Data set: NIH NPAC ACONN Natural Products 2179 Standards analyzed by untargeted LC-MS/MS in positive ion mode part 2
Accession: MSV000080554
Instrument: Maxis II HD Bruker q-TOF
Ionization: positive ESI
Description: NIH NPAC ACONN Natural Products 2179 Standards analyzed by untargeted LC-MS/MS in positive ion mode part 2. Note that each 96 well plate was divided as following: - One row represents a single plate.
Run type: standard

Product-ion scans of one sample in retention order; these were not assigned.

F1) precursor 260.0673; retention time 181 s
intense, over 33% | 79.022, 81.068, 95.008, 104.015, 116.005, 125.013, 131.085, 134.059, 200.065
moderate, 8 to 33% | 86.004, 103.945, 106.072, 132.042, 133.094, 137.934, 146.008, 146.035, 146.111, 151.012, 152.986, 155.023, 160.034, 160.052, 161.062, 167.062, 170.060, 171.004, 178.063, 199.053, 202.089, 215.977, 219.073, 230.064, 235.096, 238.058, 257.084

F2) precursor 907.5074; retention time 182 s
intense, over 33% | 79.020, 127.115, 421.346, 439.358, 457.368
moderate, 8 to 33% | 85.027, 97.029, 107.086, 109.101, 115.043, 119.082, 121.099, 129.066, 135.118, 141.128, 145.052, 157.106, 171.118, 173.133, 175.150, 185.136, 197.135, 217.161, 239.183, 373.079, 422.350, 440.360, 676.268, 858.072
faint, up to 8% | 79.926, 199.136, 201.164, 215.183, 335.265, 349.157, 373.117

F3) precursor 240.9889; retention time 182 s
intense, over 33% | 84.959, 162.975, 198.996
moderate, 8 to 33% | 102.971, 138.988, 152.989, 153.966, 180.987
faint, up to 8% | 76.997, 79.019, 85.964, 91.056, 99.081, 118.947, 118.986, 119.088, 119.918, 120.966, 121.985, 124.009, 134.980, 139.996, 145.095, 162.948, 172.820, 179.112, 181.050, 183.972, 184.975, 198.950, 226.979

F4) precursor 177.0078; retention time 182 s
intense, over 33% | 95.009, 104.014
moderate, 8 to 33% | 86.003, 87.000, 96.006, 97.006, 105.013, 116.006, 117.005, 118.003, 125.011, 126.010, 147.006
faint, up to 8% | 76.997, 77.991, 78.991, 87.998, 88.999, 107.000, 108.995, 109.986, 138.005, 146.008

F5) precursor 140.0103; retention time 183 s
intense, over 33% | 97.007, 99.002, 104.013, 117.019, 124.965
moderate, 8 to 33% | 78.997, 80.992, 88.995, 108.974, 110.010, 111.995, 119.016, 122.951, 124.988, 126.976, 137.945

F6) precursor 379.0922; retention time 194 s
intense, over 33% | 79.019, 91.052, 104.013, 116.006, 125.007, 142.048, 143.090, 146.015, 152.992, 161.144, 178.044, 195.066, 210.106, 215.004, 215.091, 227.054, 229.023, 234.979, 240.112, 241.037, 242.073, 263.133, 264.021, 270.046, 272.067, 274.015, 276.091, 277.043, 285.182, 295.087, 297.078, 301.099, 303.150, 331.125, 347.733, 364.069

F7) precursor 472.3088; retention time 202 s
intense, over 33% | 124.040, 472.307
moderate, 8 to 33% | 107.086, 147.117
faint, up to 8% | 71.051, 73.032, 81.071, 93.071, 95.084, 105.074, 109.103, 110.107, 119.087, 121.103, 133.101, 145.101, 149.098, 149.130, 149.144, 151.114, 159.002, 171.115, 176.988, 183.121, 197.131, 199.153, 201.131, 219.177, 235.155, 279.216, 295.240, 313.111, 317.241, 419.328, 432.216, 437.342

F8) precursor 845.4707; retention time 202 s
intense, over 33% | 766.361, 767.363
moderate, 8 to 33% | 109.102, 159.116, 171.115, 185.132, 421.354, 510.280, 539.375, 540.382, 736.354, 765.355, 768.381, 798.362
faint, up to 8% | 99.085, 109.064, 111.080, 123.120, 143.088, 201.166, 293.229, 321.259, 376.296, 444.196, 450.940, 472.235, 492.228, 507.333, 539.248, 660.323, 676.411, 684.404, 701.337, 735.347, 738.366, 768.323

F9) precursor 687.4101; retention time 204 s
intense, over 33% | 687.412
moderate, 8 to 33% | 627.391
faint, up to 8% | 143.109, 628.394, 629.392

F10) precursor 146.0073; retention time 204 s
intense, over 33% | 72.989, 77.989, 86.000, 86.989, 90.951, 95.007, 95.999, 104.015, 107.968, 116.010, 120.963, 134.925
moderate, 8 to 33% | 74.934, 86.877, 91.056, 100.945, 104.048, 115.977, 116.911, 118.005, 138.975

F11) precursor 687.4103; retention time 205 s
intense, over 33% | 687.412
moderate, 8 to 33% | 627.390
faint, up to 8% | 119.087, 125.098, 143.107, 628.394, 629.397

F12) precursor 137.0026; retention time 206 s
intense, over 33% | 86.992, 95.010, 95.998, 104.015
moderate, 8 to 33% | 86.005, 87.927, 88.004, 99.007, 116.005, 125.010
faint, up to 8% | 77.983, 80.998, 82.008, 86.104, 95.123, 107.000, 107.988, 116.997, 120.965
